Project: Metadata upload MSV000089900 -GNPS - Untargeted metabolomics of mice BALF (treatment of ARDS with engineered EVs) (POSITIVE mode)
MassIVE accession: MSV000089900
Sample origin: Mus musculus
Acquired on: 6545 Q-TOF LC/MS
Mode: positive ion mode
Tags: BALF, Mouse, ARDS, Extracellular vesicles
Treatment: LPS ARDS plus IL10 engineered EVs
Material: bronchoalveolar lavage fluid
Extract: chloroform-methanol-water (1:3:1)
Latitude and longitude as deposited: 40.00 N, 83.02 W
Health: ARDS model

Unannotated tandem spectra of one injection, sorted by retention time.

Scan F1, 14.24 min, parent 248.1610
186.8942,3
204.2630,1
213.1908,4
215.9126,1
230.0121,2
231.0312,3
244.2314,1
248.1612,100

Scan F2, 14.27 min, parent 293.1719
80.0488,2
88.9789,3
154.0282,1
183.1323,1
191.1082,3
214.9086,2
221.1888,1
246.9985,3
260.9258,3
260.9688,2
261.1425,2
265.2823,1
267.9037,2
270.0025,2
275.1078,5
275.1545,3
275.1931,2
275.8367,1
275.8909,4
275.9625,1
276.0297,1
293.1702,100

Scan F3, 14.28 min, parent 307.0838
82.9422,8
93.0670,8
111.0428,4
133.0729,5
160.9906,100
165.1245,8
170.9276,5
191.1790,7
205.0179,11
247.0999,7
249.1789,8
251.0206,19
261.0973,4
274.9656,7
275.1533,4
286.9345,8
289.0081,10
289.1599,6

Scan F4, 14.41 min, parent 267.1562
109.1073,5
176.1212,15
188.9654,25
202.9928,100
209.0650,45
211.1408,31
217.0049,17
249.1379,27

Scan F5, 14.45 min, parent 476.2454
60.0793,15
61.0843,5
89.0572,7
111.0442,7
119.0846,100
120.0874,5
129.0509,7
135.0790,17
173.0592,7

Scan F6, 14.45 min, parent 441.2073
58.9590,6
97.1014,6
99.0434,7
119.0843,100
120.0865,7
135.0798,24
155.1014,9
169.0445,7
181.0448,11
307.1130,7
358.9561,4

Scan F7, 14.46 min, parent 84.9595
56.9400,5
56.9626,1
68.9523,11
82.9596,4
84.9600,100

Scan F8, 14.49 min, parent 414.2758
105.0704,2
119.0847,12
249.1651,1
281.1371,1
295.1136,1
341.1934,12
369.3826,5
378.9949,1
379.2020,1
397.2578,18
414.2746,100

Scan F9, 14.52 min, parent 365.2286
57.0679,28
83.0854,22
113.0577,15
125.0189,26
125.0926,34
142.0793,17
153.0133,19
154.9963,16
161.1296,13
169.0501,21
169.0851,16
177.0831,21
187.1070,12
203.0541,21
224.8943,11
226.9068,11
232.1750,10
251.0441,12
259.0716,21
261.1109,10
267.0846,12
285.0780,12
297.1823,14
300.9090,17
301.9637,15
305.2224,11
309.1117,14
320.1857,16
332.9518,12
333.0417,10
333.1340,20
333.1995,32
333.2419,14
347.1656,14
347.2195,13
365.2275,100

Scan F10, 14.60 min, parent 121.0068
64.9781,19
74.9973,6
86.9513,17
88.9521,100
91.0296,10
92.9814,5
121.0048,33

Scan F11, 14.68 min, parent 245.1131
58.9585,58
58.9868,4
71.0465,24
84.9592,32
88.9753,30
88.9907,5
93.0698,30
95.0840,22
96.0922,5
121.0602,96
125.0970,55
132.0062,13
160.9840,48
164.1519,18
168.9596,28
171.0984,38
177.1096,8
183.0103,93
183.0600,5
183.1167,37
196.8994,58
200.8652,19
200.9073,7
210.1859,17
213.0205,20
227.0791,53
227.1986,34
228.2063,100
228.2470,10
245.1136,28

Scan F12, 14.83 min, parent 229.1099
179.0201,5
193.1608,6
194.1562,19
196.9769,4
197.0842,100
210.9954,5
211.0521,8
219.9883,20
229.1084,51

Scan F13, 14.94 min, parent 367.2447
302.9327,1
307.1681,1
312.9268,2
321.2048,1
334.9386,3
335.1290,1
335.1649,10
348.9100,1
349.1736,1
367.2458,100

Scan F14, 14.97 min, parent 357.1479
209.0727,2
209.1547,2
237.1052,3
288.9174,1
292.9082,1
292.9452,2
301.0660,3
308.0214,2
310.0060,1
320.9183,1
324.8764,1
324.9821,1
325.0911,2
325.1324,2
325.1670,3
326.0812,1
339.1343,3
339.1873,1
339.2129,1
340.1242,1
340.7227,1
341.7008,1
355.0054,1
357.1457,100

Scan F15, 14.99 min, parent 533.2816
71.0486,4
80.9440,3
81.0464,3
133.0819,3
134.1060,4
166.0879,11
171.0981,4
176.9946,26
177.1082,5
178.1143,7
187.0947,6
195.0023,35
231.0968,5
269.0411,13
293.1673,3
327.1966,10
339.2878,38
355.9208,5
379.2843,3
405.1802,4
425.2192,4
441.2336,14
446.7284,3
452.9820,9
454.4766,4
459.2317,6
473.2606,3
481.9146,4
483.1114,6
515.2791,5
516.7791,3
525.2787,3
533.2830,100

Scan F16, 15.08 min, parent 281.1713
85.1038,12
88.9747,24
95.0842,87
114.0701,19
171.1025,16
194.8736,38
219.0388,45
243.1274,23
244.9653,28
281.1696,100

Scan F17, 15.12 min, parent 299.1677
81.0699,7
183.0904,36
210.0775,9
211.0859,100
253.1317,13
299.1692,5

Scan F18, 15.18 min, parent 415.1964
119.0851,100
133.0673,6
135.0788,10
143.0483,4
147.0632,4
184.0723,6
227.1206,4
303.1455,4
312.2883,6
351.1291,71
357.1425,6
369.1873,5
369.3847,22
383.0235,7

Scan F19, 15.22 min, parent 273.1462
63.9333,3
83.0878,43
106.0869,33
127.0936,19
133.0973,15
141.0386,24
142.0362,35
161.0998,71
161.1691,4
169.0997,26
172.1273,18
183.2343,4
197.0615,17
208.9489,31
209.0843,39
212.1655,5
222.9792,40
227.1796,38
229.9077,27
240.9353,32
240.9794,53
257.9358,16
273.1480,100

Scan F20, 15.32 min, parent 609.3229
64.9764,4
89.0595,2
114.0888,2
129.0882,3
133.0814,2
211.0908,4
219.1638,3
241.2649,4
265.0635,4
291.1340,10
301.1381,6
301.9391,4
306.8339,4
312.1957,2
345.0896,3
351.1781,2
357.1398,3
363.7138,8
368.8130,3
383.1787,2
421.2148,12
437.2128,16
438.2171,2
441.2295,5
451.2080,4
457.1980,2
462.8927,2
475.4495,3
489.0939,4
506.2484,2
517.8157,3
551.0959,2
573.4514,4
591.4479,2
597.4917,5
609.3203,100

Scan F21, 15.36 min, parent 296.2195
75.9816,4
167.0676,19
248.0539,15
264.9207,1
266.1505,16
278.2115,8
278.2528,8
279.1573,14
281.0500,2
288.0047,25
288.0501,2
296.2225,100

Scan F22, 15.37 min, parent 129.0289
85.0139,2
97.0028,13
100.9297,4
109.0214,11
129.0297,100

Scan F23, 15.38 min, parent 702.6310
332.3306,96
333.3338,100
334.3361,17

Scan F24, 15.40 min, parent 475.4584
70.9866,4
83.0846,2
92.0758,5
103.0330,2
107.0506,15
136.9949,2
137.1284,8
137.1658,2
141.0700,3
204.9814,9
214.9136,4
237.0701,6
311.1573,2
356.2093,5
357.1341,2
360.8766,3
367.2079,3
379.1187,1
379.1583,25
385.2547,6
390.2563,2
393.2064,6
411.0850,7
411.1390,5
411.1826,6
424.1917,6
425.1250,3
429.2195,6
429.8588,3
430.1262,2
443.1231,2
459.2883,1
475.4572,100

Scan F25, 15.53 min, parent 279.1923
57.0699,32
71.0831,19
79.0535,13
93.0318,5
136.9335,7
149.0236,100
150.0243,18
165.1604,15
167.0331,12
189.0232,8
200.9984,13
205.0842,9
214.8730,11
214.9170,24
216.8951,15
221.1885,4
247.1688,5

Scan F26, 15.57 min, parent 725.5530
53.0560,1
71.8781,1
186.7988,4
273.1392,3
430.2624,1
453.4620,2
468.3893,1
475.4477,3
641.9227,2
660.7759,1
666.4883,2
675.7958,2
695.0122,1
696.0034,1
702.2986,3
708.0741,1
716.9331,1
725.5516,100

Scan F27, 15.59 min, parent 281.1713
77.0385,100
81.0716,67
99.0453,41
100.9879,68
101.0126,5
102.9687,60
112.1298,11
155.1342,21
163.1473,39
181.8068,17

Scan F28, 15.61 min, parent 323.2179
97.1004,12
187.0661,10
259.9063,5
273.9347,6
276.9424,6
290.9014,4
291.1928,100
308.8566,9
323.2142,19

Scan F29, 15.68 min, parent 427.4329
59.0324,1
71.0305,2
99.0599,2
283.2836,1
304.6935,1
339.3421,4
365.2046,1
386.3956,1
395.0171,1
395.1472,1
395.1758,1
395.2516,1
395.4028,12
395.8875,2
409.3870,1
409.4081,1
411.7605,6
413.4165,1
427.4322,100

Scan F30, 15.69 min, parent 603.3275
140.1417,5
291.1915,57
291.2238,15
335.1245,100
336.1258,8

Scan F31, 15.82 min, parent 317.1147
105.0691,56
107.0847,75
122.0788,37
128.1144,76
128.1339,17
143.0854,33
185.0809,44
212.9476,6
220.8855,23
222.1873,48
225.0766,35
239.1489,45
246.9979,7
249.1670,100
249.2422,6
257.0784,65
261.1467,66
270.9703,38
271.2032,18
285.1339,34
285.1780,40
287.9391,10

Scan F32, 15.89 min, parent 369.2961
60.0784,1
145.0839,2
200.2042,1
233.2249,1
293.2074,1
296.2540,2
305.0249,3
309.2348,2
313.1180,2
319.0293,2
319.2047,2
320.0343,5
321.0216,2
332.9159,2
337.1310,1
337.1806,1
337.2017,4
337.2495,1
338.0133,2
351.2812,1
352.2845,1
360.7028,2
369.2947,100

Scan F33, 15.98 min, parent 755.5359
301.1328,2
385.1579,2
394.2926,1
416.8421,1
497.4050,1
559.8963,1
572.4653,2
696.4653,2
719.4561,1
723.0668,1
732.8073,2
747.2914,2
755.5349,100

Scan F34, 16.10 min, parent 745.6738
80.0492,4
184.0731,22
293.2070,100
475.4560,22

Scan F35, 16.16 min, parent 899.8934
447.4272,82
453.4771,14
475.4585,100

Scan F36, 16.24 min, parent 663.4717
57.0703,10
119.0834,2
133.0852,1
211.0752,2
236.2877,1
311.1935,2
333.2006,1
363.1752,1
366.2290,2
367.3702,2
371.1060,1
383.1375,1
408.7023,1
414.2490,2
423.2133,2
425.1385,1
439.2071,4
439.2704,1
439.9778,2
447.4308,2
475.4630,3
491.3335,1
495.2640,24
497.3846,4
531.3068,2
534.1198,1
538.3763,3
545.4544,1
551.3268,14
552.3139,2
599.0963,1
606.6612,1
607.3865,16
607.8038,1
608.3912,1
663.4753,100

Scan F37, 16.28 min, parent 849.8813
397.4138,15
425.4452,100
453.4765,26
454.4783,4

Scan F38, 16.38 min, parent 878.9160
133.0861,4
184.0732,10
425.4442,77
426.4486,100
453.4745,76
454.4785,90
455.4783,8

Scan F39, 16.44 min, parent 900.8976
447.4277,74
448.4307,80
449.4322,5
475.4583,93
476.4626,100
477.4742,4

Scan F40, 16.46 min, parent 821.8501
71.0847,2
351.3038,3
361.2341,2
397.3616,1
397.4137,7
398.3459,1
399.0190,1
419.3406,1
425.4447,5
425.6614,1
501.3033,1
587.2401,1
692.8569,1
738.7161,2
738.7480,1
754.5187,3
768.5835,1
769.2526,1
790.4759,2
798.4590,1
798.8806,1
813.3434,2
821.8505,100
